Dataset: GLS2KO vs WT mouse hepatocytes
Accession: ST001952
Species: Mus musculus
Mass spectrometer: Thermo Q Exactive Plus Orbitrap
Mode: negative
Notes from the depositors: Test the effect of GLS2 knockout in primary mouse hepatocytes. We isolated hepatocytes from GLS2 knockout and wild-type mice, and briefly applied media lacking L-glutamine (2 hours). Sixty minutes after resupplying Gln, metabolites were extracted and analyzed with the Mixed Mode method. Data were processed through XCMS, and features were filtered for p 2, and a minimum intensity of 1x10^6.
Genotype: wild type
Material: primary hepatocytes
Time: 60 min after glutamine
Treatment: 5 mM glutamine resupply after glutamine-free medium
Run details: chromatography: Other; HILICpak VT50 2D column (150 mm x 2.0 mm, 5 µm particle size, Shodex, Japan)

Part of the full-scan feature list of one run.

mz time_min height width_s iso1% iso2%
69.0095 53.00 2.1e5 60 - -
127.6017 53.00 6.5e4 6 - -
74.9423 53.00 6.3e4 3 - -
76.0122 53.04 8.0e4 4 - -
112.9857 53.06 2.8e5 14 - -
91.0037 53.06 2.1e5 14 - -
89.0245 53.07 1.1e5 7 - -
99.0496 53.07 8.1e4 8 - -
126.8582 53.10 8.0e4 20 - -
126.9243 53.12 5.6e4 14 - -
83.0252 53.13 1.7e5 14 - -
72.9932 53.14 1.6e5 9 - -
126.5564 53.16 6.1e4 21 - -
98.8485 53.17 7.8e4 6 - -
126.9517 53.17 7.8e4 17 - -
100.9609 53.17 5.0e4 7 - -
74.9424 53.17 4.8e4 7 - -
127.2544 53.19 4.8e4 15 - -
126.8846 53.24 1.0e5 8 - -
126.9251 53.24 1.0e5 14 - -
76.0122 53.26 1.2e5 4 - -
126.2138 53.26 7.7e4 18 - -
126.9255 53.32 8.9e4 3 - -
126.8849 53.32 7.0e4 4 - -
126.8854 53.36 6.0e4 8 - -
126.2130 53.36 4.5e4 5 - -
100.9609 53.39 5.0e4 13 - -
127.0521 53.41 1.4e5 4 - -
74.9426 53.41 6.1e4 10 - -
126.7585 53.42 2.1e5 7 - -
89.0245 53.42 1.2e5 20 - -
127.6020 53.45 8.6e4 10 - -
98.8490 53.46 6.2e4 10 - -
119.0351 53.51 2.0e5 44 - -
72.9931 53.51 1.9e5 21 - -
89.0244 53.51 1.3e5 4 4 -
126.2136 53.51 8.3e4 15 - -
100.9609 53.51 5.3e4 8 - -
91.0037 53.52 2.3e5 31 - -
101.0244 53.52 2.1e5 92 - -
69.0095 53.52 1.7e5 16 - -
186.0773 53.52 4.9e4 81 - -
126.9251 53.53 5.1e4 10 - -
126.9518 53.55 8.1e4 16 - -
99.0496 53.59 1.0e5 13 - -
126.7598 53.61 1.5e5 5 - -
126.7594 53.62 3.1e5 5 - -
127.0522 53.62 1.5e5 9 - -
126.8850 53.62 9.7e4 5 - -
83.0251 53.65 2.4e5 31 - -
112.9857 53.65 2.0e5 8 - -
100.9609 53.65 5.3e4 3 - -
74.0248 53.65 4.8e4 7 - -
126.2135 53.66 7.0e4 5 - -
126.5564 53.66 6.7e4 6 39 -
126.9258 53.66 5.7e4 5 - -
96.9601 53.71 1.2e5 6 - -
126.8584 53.71 8.2e4 17 - -
100.9609 53.71 4.8e4 8 - -
98.8484 53.74 8.7e4 8 - -
112.9857 53.75 2.1e5 6 - -
72.9931 53.76 2.3e5 23 1 -
96.9601 53.76 1.3e5 4 - -
99.0496 53.76 1.0e5 5 - -
126.9516 53.76 9.7e4 10 - -
127.6024 53.76 8.9e4 8 - -
126.2135 53.76 8.8e4 12 - -
126.8855 53.79 9.1e4 4 - -
119.0350 53.81 2.3e5 24 - -
69.0095 53.81 2.0e5 18 - -
126.9249 53.81 1.4e5 10 - -
126.8849 53.81 1.1e5 12 - -
126.7597 53.82 2.9e5 7 - -
126.7592 53.84 2.2e5 4 - -
91.0037 53.89 2.6e5 21 - -
69.0095 53.89 2.0e5 16 - -
112.9857 53.89 1.8e5 53 - -
96.9601 53.89 1.7e5 6 - -
98.8483 53.89 9.8e4 6 - -
126.5564 53.89 8.0e4 6 - -
127.2544 53.89 5.5e4 10 - -
99.0500 53.91 4.9e4 4 - -
126.8581 53.92 8.4e4 4 - -
89.0245 53.94 1.6e5 69 - -
99.0496 53.94 9.4e4 5 - -
75.0751 53.94 7.4e4 5 - -
227.9165 53.94 6.8e4 147 - -
72.9931 53.95 2.0e5 3 - -
76.0122 53.95 1.1e5 5 - -
96.9602 53.98 1.5e5 18 - -
126.9518 53.98 9.2e4 15 - -
83.0251 53.99 2.0e5 16 3 -
100.9609 53.99 5.6e4 17 - -
127.6019 54.04 8.1e4 9 - -
126.8589 54.04 6.5e4 7 - -
99.0495 54.10 8.0e4 9 - -
74.9423 54.10 6.9e4 8 - -
75.0751 54.10 6.6e4 15 - -
127.0525 54.11 1.2e5 4 - -
98.8485 54.11 9.8e4 8 - -
